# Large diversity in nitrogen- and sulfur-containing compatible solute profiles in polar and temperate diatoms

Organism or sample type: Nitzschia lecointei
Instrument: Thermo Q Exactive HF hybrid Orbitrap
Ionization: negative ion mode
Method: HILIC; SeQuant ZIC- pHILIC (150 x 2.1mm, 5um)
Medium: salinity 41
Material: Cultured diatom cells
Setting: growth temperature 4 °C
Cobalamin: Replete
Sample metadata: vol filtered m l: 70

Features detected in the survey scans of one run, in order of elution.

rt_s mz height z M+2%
1159 164.046 2.1e5 - -
1159 198.078 2.0e5 - -
1159 228.089 1.4e5 - -
1159 165.077 1.1e5 - -
1159 100.003 9.1e4 - -
1160 61.998 1.7e5 - -
1160 84.008 1.7e5 - -
1161 76.003 1.9e5 - -
1161 115.003 1.6e5 - -
1161 72.992 1.3e5 - -
1161 110.024 1.2e5 - -
1161 157.011 1.1e5 - -
1162 61.017 6.1e5 - -
1162 190.073 1.9e5 - -
1162 60.974 1.9e5 - -
1162 114.935 1.2e5 - -
1162 188.954 1.2e5 - -
1163 131.035 6.9e5 - -
1163 162.067 3.6e5 - -
1163 216.089 1.8e5 - -
1163 120.019 1.6e5 - -
1163 128.034 1.6e5 - -
1163 113.023 1.1e5 - -
1164 84.019 1.4e5 - -
1165 61.005 1.9e5 - -
1165 111.008 1.1e5 - -
1166 61.027 3.0e5 - -
1167 143.107 1.6e5 - -
1167 88.003 1.4e5 - -
1168 160.051 2.2e5 - -
1168 137.940 1.0e5 - -
1169 60.869 5.3e5 - -
1169 72.008 1.4e5 - -
1170 73.028 1.1e5 - -
1172 191.975 1.0e5 - -
1173 60.973 1.8e5 - -
1173 61.010 1.7e5 - -
1173 96.969 1.5e5 - -
1175 228.070 1.2e5 - -
1179 165.019 1.7e5 - -
1179 99.008 1.3e5 - -
1180 108.019 6.9e5 - -
1180 157.051 6.8e5 - -
1180 133.051 6.7e5 - -
1180 60.967 6.7e5 - -
1180 189.078 6.0e5 - -
1180 124.051 5.8e5 - -
1180 93.008 5.5e5 - -
1180 110.035 5.4e5 - -
1180 119.024 5.2e5 - -
1180 147.067 5.1e5 - -
1180 149.046 5.1e5 - -
1180 121.040 5.0e5 - -
1180 111.055 4.7e5 - -
1180 160.051 4.7e5 - -
1180 138.066 4.6e5 - -
1180 177.078 4.6e5 - -
1180 186.078 4.6e5 - -
1180 116.024 4.5e5 - -
1180 187.062 4.5e5 - -
1180 161.046 4.3e5 - -
1180 146.035 4.2e5 - -
1180 133.040 4.2e5 - -
1180 162.066 4.1e5 - -
1180 137.035 4.0e5 - -
1180 111.019 3.9e5 - -
1180 123.019 3.5e5 - -
1180 202.073 3.5e5 - -
1180 172.062 3.5e5 - -
1180 164.046 3.4e5 - -
1180 135.055 3.3e5 - -
1180 146.071 3.3e5 - -
1180 139.050 3.1e5 - -
1180 173.046 3.1e5 - -
1180 89.013 3.0e5 - -
1180 198.078 3.0e5 - -
1180 144.056 3.0e5 - -
1180 166.061 2.8e5 - -
1180 156.056 2.6e5 - -
1180 173.083 2.6e5 - -
1180 96.056 2.4e5 - -
1180 140.046 2.0e5 - -
1180 191.094 1.9e5 - -
1180 165.077 1.8e5 - -
1180 108.056 1.7e5 - -
1180 183.067 1.7e5 - -
1180 134.071 1.6e5 - -
1180 84.008 1.6e5 - -
1180 101.060 9.9e4 - -
1180 165.041 9.1e4 - -
1180 100.003 8.3e4 - -
1180 118.941 7.8e4 - -
1181 228.089 1.9e5 - -
1182 61.115 6.3e5 - -
1182 60.869 6.2e5 - -
1182 61.017 4.6e5 - -
1183 135.944 1.7e5 - -
1183 88.003 1.1e5 - -
1183 112.985 8.2e4 - -
1183 60.978 2.6e5 - -
1183 110.024 1.2e5 - -
1184 60.982 5.9e5 - -
1184 61.027 3.0e5 - -
1184 280.906 9.2e4 - -
1185 114.935 1.2e5 - -
1186 230.967 9.2e4 - -
1187 214.079 1.7e5 - -
1187 89.023 1.6e5 - -
1187 191.975 1.2e5 - -
1187 84.019 9.7e4 - -
1188 61.006 2.7e5 - -
1188 96.969 1.4e5 - -
1188 115.075 1.1e5 - -
1188 171.012 8.7e4 - -
1189 227.422 2.1e5 - -
1189 84.008 1.7e5 - -
1189 164.082 1.0e5 - -
1190 87.019 1.9e5 - -
1190 136.939 1.9e5 - -
1190 188.954 1.5e5 - -
1190 138.030 1.3e5 - -
1190 110.043 1.2e5 - -
1191 127.050 1.8e5 - -
1191 143.107 1.4e5 - -
1191 201.078 1.2e5 - -
1196 61.017 3.3e5 - -
1197 60.974 2.3e5 - -
1197 61.004 2.2e5 - -
1197 72.992 1.4e5 - -
1197 198.956 1.2e5 - -
1197 98.035 1.1e5 - -
1197 80.916 8.8e4 - -
1198 210.078 1.5e5 - -
1198 184.062 1.4e5 - -
1201 214.080 1.4e5 - -
1203 585.323 1.3e5 - -
1204 111.055 4.5e5 - -
1204 99.019 4.1e5 - -
1204 67.029 3.2e5 - -
1204 166.061 2.7e5 - -
1204 178.062 2.3e5 - -
1204 76.003 2.3e5 - -
1204 191.057 2.0e5 - -
1204 134.071 1.6e5 - -
1204 213.089 1.2e5 - -
1206 61.017 4.4e5 - -
1206 457.265 1.3e5 - -
1206 94.992 9.5e4 - -
1207 61.017 5.1e5 - -
1207 61.027 3.2e5 - -
1208 139.050 1.6e5 - -
1208 193.073 1.5e5 - -
1208 84.008 1.4e5 - -
1209 60.869 4.9e5 - -
1209 60.957 3.2e5 - -
1209 61.011 1.5e5 - -
1211 171.011 1.6e5 - -
1212 190.974 3.1e5 - -
1212 138.019 1.1e5 - -
1212 256.947 1.3e5 - -
1212 87.044 1.1e5 - -
1213 132.983 6.5e5 - -
1213 184.062 1.6e5 - -
1213 108.039 1.6e5 - -
1213 100.039 1.5e5 - -
1213 112.039 1.0e5 - -
1214 125.035 3.2e5 - -
1214 60.957 2.6e5 - -
1214 178.062 1.7e5 - -
1215 134.071 1.7e5 - -
1215 135.019 1.2e5 - -
1216 75.993 3.8e5 - -
1216 174.974 1.1e5 - -
1216 114.935 9.5e4 - -
1217 92.049 2.3e5 - -
1217 140.046 2.1e5 - -
1217 165.078 1.2e5 - -
1218 186.078 3.8e5 - -
1218 198.956 1.3e5 - -
1218 185.083 1.1e5 - -
1219 130.040 7.0e5 - -
1219 90.009 4.9e5 - -
1219 160.051 3.3e5 - -
1219 133.040 2.9e5 - -
1219 146.035 2.6e5 - -
1219 89.013 2.3e5 - -
1219 146.072 2.0e5 - -
1219 205.073 1.6e5 - -
1219 161.083 1.3e5 - -
1219 203.094 1.2e5 - -
1219 228.089 1.2e5 - -
1219 159.030 1.1e5 - -
1219 200.094 8.1e4 - -
1220 60.869 4.6e5 - -
1220 89.023 1.2e5 - -
1221 135.055 2.4e5 - -
1221 198.078 2.3e5 - -
1221 201.078 2.1e5 - -
1221 110.043 1.8e5 - -
1221 91.021 1.6e5 - -
1221 191.057 1.6e5 - -
1221 96.056 1.5e5 - -
1221 147.030 1.3e5 - -
1221 120.019 1.2e5 - -
1222 227.424 2.0e5 - -
1222 61.009 1.6e5 - -
1222 176.932 1.1e5 - -
1223 191.975 1.7e5 - -
1223 88.003 1.3e5 - -
1224 60.973 2.3e5 - -
1224 117.018 1.5e5 - -
1224 99.008 1.0e5 - -
1225 69.008 2.2e5 - -
1225 72.008 2.0e5 - -
1225 119.060 1.4e5 - -
1226 61.027 3.2e5 - -
1226 188.954 1.8e5 - -
1226 166.054 1.1e5 - -
1227 133.984 2.2e5 - -
1227 110.024 1.3e5 - -
1227 100.003 8.2e4 - -
1228 140.965 4.1e5 - -
1229 112.984 9.7e4 - -
1230 61.004 2.2e5 - -
1230 337.907 9.9e4 - -
1231 60.869 5.2e5 - -
1231 112.998 1.8e5 - -
1231 272.924 1.3e5 - -
1232 60.967 5.5e5 - -
1233 226.054 3.6e5 - -
1234 72.008 1.9e5 - -
1234 192.972 1.5e5 - -
1235 61.115 4.6e5 - -
1235 230.967 1.1e5 - -
1236 172.976 3.1e5 - -
1236 123.019 2.1e5 - -
1237 94.992 1.4e5 - -
1238 60.957 2.9e5 - -
1238 89.013 2.0e5 - -
1239 158.008 4.6e5 - -
1239 214.080 2.4e5 - -
1239 110.024 1.1e5 - -
1240 90.009 5.4e5 - -
1240 76.990 3.6e5 - -
1240 205.073 1.6e5 - -
1240 174.067 1.6e5 - -
1240 183.067 1.4e5 - -
1240 133.051 5.1e5 - -
1240 119.024 2.9e5 - -
1240 144.056 2.8e5 - -
1240 161.046 2.6e5 - -
1240 201.078 1.7e5 - -
1240 108.039 1.7e5 - -
1240 136.939 1.5e5 - -
1240 137.046 1.0e5 - -
1240 151.062 1.0e5 - -
1241 157.015 6.7e5 - -
1241 61.027 2.7e5 - -
1241 67.029 2.2e5 - -
1241 87.019 1.9e5 - -
1241 117.018 1.8e5 - -
1241 134.071 1.3e5 - -
1241 185.083 1.2e5 - -
1241 156.056 1.1e5 - -
1244 61.115 5.1e5 - -
1244 60.979 3.3e5 - -
1245 135.944 1.1e5 - -
1246 213.074 2.4e5 - -
1246 238.949 2.4e5 - -
1246 157.011 1.6e5 - -
1247 60.967 5.6e5 - -
1247 191.975 1.6e5 - -
1247 108.056 1.5e5 - -
1247 99.008 1.1e5 - -
1248 173.083 1.9e5 - -
1248 89.013 1.7e5 - -
1248 185.083 1.5e5 - -
1248 128.034 1.3e5 - -
1248 265.911 1.3e5 - -
1249 61.027 3.5e5 - -
1249 60.973 2.0e5 - -
1249 100.039 1.8e5 - -
1249 337.907 1.0e5 - -
1250 65.997 5.1e5 - -
1250 111.055 4.5e5 - -
1250 138.066 4.4e5 - -
1250 111.019 3.4e5 - -
1250 161.046 2.8e5 - -
1250 84.019 1.8e5 - -
1250 104.024 1.4e5 - -
1251 147.067 4.6e5 - -
1251 202.073 3.3e5 - -
1251 164.046 2.8e5 - -
1251 123.019 2.6e5 - -
1251 135.030 1.9e5 - -
1251 179.057 1.8e5 - -
1251 188.057 1.7e5 - -
1251 228.089 1.7e5 - -
1251 96.969 1.2e5 - -
1251 116.034 7.2e4 - -
1252 89.023 1.5e5 - -
1254 190.073 2.8e5 - -
1254 141.001 1.7e5 - -
1254 196.062 8.6e4 - -
1255 115.075 1.4e5 - -
1255 230.967 1.3e5 - -
1255 61.017 4.5e5 - -
1255 151.050 1.4e5 - -
1255 101.060 1.1e5 - -
1256 81.045 6.4e5 - -
1256 66.009 6.0e5 - -
1256 108.019 5.7e5 - -
1256 76.003 3.0e5 - -
1256 94.004 2.2e5 - -
1256 178.062 2.2e5 - -
1256 139.050 2.0e5 - -
1256 160.062 1.8e5 - -
1256 134.071 1.6e5 - -
1256 176.046 1.3e5 - -
1256 176.082 1.1e5 - -
1257 164.082 1.6e5 - -
1257 120.019 1.6e5 - -
1257 98.035 1.5e5 - -
1257 161.083 1.5e5 - -
1257 73.016 1.1e5 - -
1257 204.089 1.1e5 - -
1257 115.050 9.9e4 - -
1257 115.003 9.7e4 - -
1258 61.002 6.8e5 - -
1258 100.003 1.2e5 - -
1260 213.074 1.9e5 - -
1260 165.019 1.3e5 - -
1261 60.967 5.6e5 - -
1261 265.910 1.2e5 - -
1261 114.935 1.2e5 - -
1262 180.958 2.7e5 - -
1262 61.010 1.9e5 - -
1263 132.983 6.9e5 - -
1264 60.979 2.4e5 - -
1264 61.004 2.3e5 - -
1264 174.067 2.0e5 - -
1264 96.056 2.0e5 - -
1264 100.039 1.6e5 - -
1265 61.027 2.7e5 - -
1266 114.055 1.1e5 - -
1267 60.979 3.3e5 - -
1267 206.952 2.6e5 - -
1267 141.001 1.4e5 - -
1267 174.974 1.1e5 - -
1268 227.420 2.0e5 - -
1268 246.930 1.0e5 - -
1269 134.981 2.9e5 - -
1269 227.423 2.1e5 - -
1269 94.992 1.7e5 - -
1269 128.034 1.4e5 - -
1269 228.089 9.9e4 - -
1269 99.008 9.7e4 - -
1269 112.984 9.0e4 - -
1269 102.055 8.9e4 - -
1269 61.115 5.0e5 - -
1269 60.869 4.9e5 - -
1269 60.957 2.4e5 - -
1269 115.075 2.1e5 - -
1270 61.005 2.3e5 - -
1270 101.035 1.3e5 - -
1270 191.093 1.2e5 - -
1271 183.067 1.0e5 - -
1272 96.969 1.4e5 - -
1272 117.018 1.4e5 - -
1272 134.071 9.1e4 - -
1273 60.957 3.3e5 - -
1273 232.924 1.3e5 - -
1273 191.975 1.1e5 - -
1273 114.935 1.1e5 - -
1274 148.961 3.8e5 - -
1274 61.027 3.0e5 - -
1274 256.947 1.3e5 - -
1275 84.019 1.5e5 - -
1275 112.039 1.5e5 - -
1275 143.107 1.5e5 - -
1277 156.942 2.0e5 - -
1277 115.039 1.8e5 - -
1277 272.925 1.5e5 - -
1277 222.915 8.9e4 - -
1278 61.003 2.8e5 - -
1278 283.265 1.3e5 - -
1278 100.003 1.1e5 - -
1279 191.057 1.9e5 - -
1280 198.078 2.2e5 - -
1280 73.028 1.5e5 - -
1280 164.082 1.2e5 - -
1280 101.060 9.5e4 - -
1281 67.029 2.2e5 - -
1281 174.974 1.3e5 - -
1282 171.067 6.7e5 - -
1282 90.009 6.0e5 - -
1282 146.071 3.4e5 - -
1282 139.050 1.5e5 - -
1282 210.078 1.4e5 - -
1282 84.008 1.2e5 - -
